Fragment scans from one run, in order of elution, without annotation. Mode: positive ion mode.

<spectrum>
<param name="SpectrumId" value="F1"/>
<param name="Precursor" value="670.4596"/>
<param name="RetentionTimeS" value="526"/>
<m_z>117.0916 175.1341 186.1240 291.2170 325.1981 337.1070 365.1347 366.1359 389.2503 563.3781 667.4459 667.5083 668.5134 670.4607</m_z>
<h>4 3 2 2 3 3 8 2 2 2 4 3 2 100</h>
</spectrum>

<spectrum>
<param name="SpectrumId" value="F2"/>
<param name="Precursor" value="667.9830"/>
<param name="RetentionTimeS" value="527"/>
<m_z>117.0917 175.1350 233.1777 313.2332 325.2012 337.1062 357.2616 365.1378 389.2545 437.2278 447.2975 665.3723 665.4377 666.4440</m_z>
<h>33 26 11 12 19 12 23 20 12 10 18 11 100 30</h>
</spectrum>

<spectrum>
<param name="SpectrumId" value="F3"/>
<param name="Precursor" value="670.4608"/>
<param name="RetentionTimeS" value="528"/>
<m_z>117.0922 175.1312 186.1258 325.2004 337.1098 365.1391 389.2519 447.2939 505.3419 563.3766 667.4517 667.5109 668.5104 670.4604</m_z>
<h>3 2 1 2 1 3 2 1 1 1 2 2 1 100</h>
</spectrum>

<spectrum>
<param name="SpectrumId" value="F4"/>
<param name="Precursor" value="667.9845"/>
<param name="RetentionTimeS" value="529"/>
<m_z>115.0768 117.0919 157.1049 175.1342 233.1766 357.2648 365.1375 389.2519 447.2943 505.3376 563.3734 621.4227 665.4438 666.4479</m_z>
<h>22 35 31 46 17 19 46 22 42 49 18 24 100 42</h>
</spectrum>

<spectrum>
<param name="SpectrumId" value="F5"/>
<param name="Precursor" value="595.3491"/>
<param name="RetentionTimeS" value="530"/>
<m_z>337.1075 465.2141 483.2227 539.2881 540.2863 593.3403 595.3494</m_z>
<h>4 5 4 17 6 11 100</h>
</spectrum>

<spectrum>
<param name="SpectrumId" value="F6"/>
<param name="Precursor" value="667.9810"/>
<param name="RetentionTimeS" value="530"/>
<m_z>117.0922 157.1027 157.1209 175.1340 233.1768 325.1983 365.1356 389.2570 447.2946 505.3344 563.3762 621.4228 665.4420 666.4396</m_z>
<h>44 21 24 48 22 20 60 29 39 46 27 22 100 46</h>
</spectrum>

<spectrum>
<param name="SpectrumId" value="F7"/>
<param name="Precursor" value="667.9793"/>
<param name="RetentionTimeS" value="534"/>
<m_z>115.0766 117.0921 175.1352 313.2359 325.2012 337.1075 357.2588 365.1352 366.1388 448.2891 664.4611 665.4370 665.4990 666.4409</m_z>
<h>46 13 13 12 36 29 11 63 13 13 16 100 27 50</h>
</spectrum>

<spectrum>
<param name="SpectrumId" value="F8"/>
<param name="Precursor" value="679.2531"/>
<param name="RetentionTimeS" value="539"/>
<m_z>337.1055 338.1097 365.1368 366.1407</m_z>
<h>48 10 100 27</h>
</spectrum>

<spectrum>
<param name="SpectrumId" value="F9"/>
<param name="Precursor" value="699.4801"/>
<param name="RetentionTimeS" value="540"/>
<m_z>117.0922 157.1039 175.1336 186.1259 233.1771 313.2016 331.2092 389.2495 447.2911 448.2986 505.3372 563.3752 621.4249 699.4810</m_z>
<h>4 1 3 1 2 1 1 3 3 1 3 1 1 100</h>
</spectrum>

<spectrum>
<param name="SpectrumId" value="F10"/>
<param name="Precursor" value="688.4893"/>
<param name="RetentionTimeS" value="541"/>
<m_z>115.0752 117.0917 157.1219 175.1332 233.1761 313.1978 331.2107 389.2535 447.2954 448.2969 505.3360 563.3770 621.4205 679.4656</m_z>
<h>20 100 23 75 33 26 28 59 64 20 59 49 38 36</h>
</spectrum>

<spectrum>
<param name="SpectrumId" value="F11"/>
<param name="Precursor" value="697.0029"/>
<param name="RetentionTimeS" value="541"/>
<m_z>117.0919 157.1050 175.1331 186.1230 233.1741 313.1968 331.2100 389.2551 447.2938 505.3332 563.3774 621.4156 679.4622 695.4809</m_z>
<h>100 55 58 25 42 29 43 41 87 74 41 45 28 28</h>
</spectrum>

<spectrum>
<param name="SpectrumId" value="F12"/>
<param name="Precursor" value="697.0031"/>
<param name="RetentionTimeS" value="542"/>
<m_z>117.0918 157.1037 175.1336 186.1241 233.1769 331.2055 389.2532 447.2960 505.3359 563.3824 621.4171 693.4642 694.4619 695.4710</m_z>
<h>100 46 73 40 33 34 65 70 75 44 53 44 32 40</h>
</spectrum>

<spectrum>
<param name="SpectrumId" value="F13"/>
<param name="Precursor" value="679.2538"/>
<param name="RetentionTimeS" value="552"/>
<m_z>337.1057 338.1083 365.1364 366.1402</m_z>
<h>46 10 100 26</h>
</spectrum>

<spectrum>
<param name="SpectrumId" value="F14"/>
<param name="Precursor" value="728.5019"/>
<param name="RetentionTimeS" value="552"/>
<m_z>117.0915 175.1321 233.1729 389.2516 447.2922 505.3302 563.3777 621.4240 724.9715 725.5043 725.8358 726.1713 726.4990 728.5013</m_z>
<h>4 3 2 3 2 2 2 2 2 9 11 6 4 100</h>
</spectrum>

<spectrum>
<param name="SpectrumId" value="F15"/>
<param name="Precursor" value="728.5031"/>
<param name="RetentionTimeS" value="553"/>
<m_z>117.0920 175.1329 233.1771 389.2537 447.2951 505.3352 563.3796 621.4166 679.4589 725.5018 725.8358 726.1716 726.5021 728.5015</m_z>
<h>3 2 1 2 2 2 2 2 2 7 6 6 4 100</h>
</spectrum>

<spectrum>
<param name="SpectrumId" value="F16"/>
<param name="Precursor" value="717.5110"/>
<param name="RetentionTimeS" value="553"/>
<m_z>115.0758 117.0922 157.1047 157.1213 175.1329 186.1250 233.1759 313.1993 389.2502 447.2947 505.3386 563.3788 621.4169 679.4636</m_z>
<h>39 100 27 26 59 25 39 37 62 90 74 56 42 43</h>
</spectrum>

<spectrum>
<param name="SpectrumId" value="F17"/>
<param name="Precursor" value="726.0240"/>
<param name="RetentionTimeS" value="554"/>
<m_z>117.0912 157.1050 175.1336 186.1248 233.1772 331.2074 389.2505 447.2946 505.3377 563.3773 621.4188 679.4648 723.3920 724.4733</m_z>
<h>100 44 46 36 37 44 66 53 51 35 40 44 49 53</h>
</spectrum>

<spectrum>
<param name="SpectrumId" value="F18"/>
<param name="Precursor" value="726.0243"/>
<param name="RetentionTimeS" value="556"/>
<m_z>115.0756 117.0926 175.1340 186.1241 233.1756 337.1079 389.2528 447.2935 448.3047 505.3380 563.3780 621.4200 679.4625 724.4727</m_z>
<h>65 72 89 57 85 89 100 90 62 80 53 66 51 59</h>
</spectrum>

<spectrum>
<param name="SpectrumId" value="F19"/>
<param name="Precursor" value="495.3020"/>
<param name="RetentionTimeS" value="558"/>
<m_z>261.1079 495.3008</m_z>
<h>3 100</h>
</spectrum>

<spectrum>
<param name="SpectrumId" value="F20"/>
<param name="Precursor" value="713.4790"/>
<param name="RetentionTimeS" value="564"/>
<m_z>108.0867 117.0911 137.1069 157.1227 166.1263 175.1342 233.1755 337.1060 447.2912 505.3403 563.3816 621.4182 679.4612 713.4786</m_z>
<h>14 16 8 8 10 13 11 9 12 12 9 10 9 100</h>
</spectrum>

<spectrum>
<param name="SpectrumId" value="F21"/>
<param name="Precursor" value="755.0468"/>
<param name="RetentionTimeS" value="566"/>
<m_z>117.0923 157.1050 157.1218 175.1344 186.1257 233.1759 331.2105 389.2535 447.2982 505.3358 563.3806 621.4176 679.4595 737.5024</m_z>
<h>90 38 44 97 59 58 38 84 90 100 87 70 53 46</h>
</spectrum>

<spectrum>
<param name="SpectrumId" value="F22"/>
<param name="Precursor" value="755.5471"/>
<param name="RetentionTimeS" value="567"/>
<m_z>115.0771 117.0905 157.1029 157.1223 175.1330 184.0733 186.1247 389.2513 447.2965 505.3387 563.3822 621.4199 679.4638 737.5058</m_z>
<h>44 95 37 40 79 37 66 72 97 74 100 65 57 42</h>
</spectrum>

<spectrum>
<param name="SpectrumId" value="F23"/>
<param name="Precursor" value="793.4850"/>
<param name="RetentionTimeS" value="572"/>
<m_z>133.0874 144.0777 165.0897 166.0927 188.1050 210.1172 249.1119 337.1060 338.1045 409.2706 555.4030 791.0042 791.5200 793.4877</m_z>
<h>5 5 12 5 5 3 3 7 2 2 4 3 3 100</h>
</spectrum>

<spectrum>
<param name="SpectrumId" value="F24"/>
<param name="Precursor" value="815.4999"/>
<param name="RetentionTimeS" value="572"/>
<m_z>89.0579 133.0878 165.0898 166.0909 177.1112 184.0746 249.1122 293.1407 337.1056 338.1085 365.1388 555.4059 813.0197 815.4999</m_z>
<h>5 6 11 11 5 9 10 6 15 10 7 6 6 100</h>
</spectrum>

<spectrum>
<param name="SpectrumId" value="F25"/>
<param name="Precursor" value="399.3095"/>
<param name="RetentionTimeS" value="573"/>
<m_z>115.9625 126.9668 133.9756 396.4575 399.3081</m_z>
<h>11 7 8 5 100</h>
</spectrum>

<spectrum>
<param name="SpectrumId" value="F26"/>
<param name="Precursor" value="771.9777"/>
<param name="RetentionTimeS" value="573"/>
<m_z>117.0907 133.0867 165.0923 166.0922 175.1329 177.1138 184.0732 188.1053 249.1092 293.1385 448.2987 563.3820 679.4595 771.9756</m_z>
<h>6 5 9 5 5 4 4 5 4 4 4 4 5 100</h>
</spectrum>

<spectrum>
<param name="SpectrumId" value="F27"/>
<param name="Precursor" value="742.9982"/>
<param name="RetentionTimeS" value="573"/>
<m_z>115.0744 117.0922 157.1191 165.0873 166.0909 293.1380 337.1059 621.4271 679.4645 719.9988 737.5047 738.5219 741.4866 743.0040</m_z>
<h>5 6 5 4 6 5 6 4 4 5 6 4 6 100</h>
</spectrum>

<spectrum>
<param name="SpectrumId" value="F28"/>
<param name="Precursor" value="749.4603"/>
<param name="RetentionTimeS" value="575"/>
<m_z>89.0637 124.0795 144.0773 149.0969 165.0912 166.0917 215.1266 249.1115 293.1379 337.0998 389.2505 621.4202 679.4617 749.4610</m_z>
<h>2 2 4 5 6 6 2 3 2 2 3 3 2 100</h>
</spectrum>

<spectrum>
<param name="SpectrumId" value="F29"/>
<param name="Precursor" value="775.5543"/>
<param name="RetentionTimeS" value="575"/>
<m_z>115.0749 117.0911 157.1046 157.1223 175.1332 233.1762 389.2517 447.2970 505.3390 563.3829 621.4182 679.4630 771.9777 772.4786</m_z>
<h>24 100 26 28 60 31 40 58 51 31 33 33 53 37</h>
</spectrum>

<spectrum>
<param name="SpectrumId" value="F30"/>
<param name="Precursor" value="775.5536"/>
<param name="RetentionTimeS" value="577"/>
<m_z>115.0758 117.0915 157.1063 157.1228 175.1337 233.1774 389.2526 447.2959 505.3388 563.3793 621.4193 679.4654 737.5077 771.9763</m_z>
<h>40 100 33 42 78 42 75 72 67 53 43 58 31 40</h>
</spectrum>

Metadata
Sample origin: Homo sapiens
Instrument: maXis
Preparation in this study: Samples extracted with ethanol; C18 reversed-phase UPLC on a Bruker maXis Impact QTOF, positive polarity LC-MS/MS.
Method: C18 RP-UPLC maXis Impact positive mode
Clinical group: healthy late preterm infant
Material: feces
Keywords: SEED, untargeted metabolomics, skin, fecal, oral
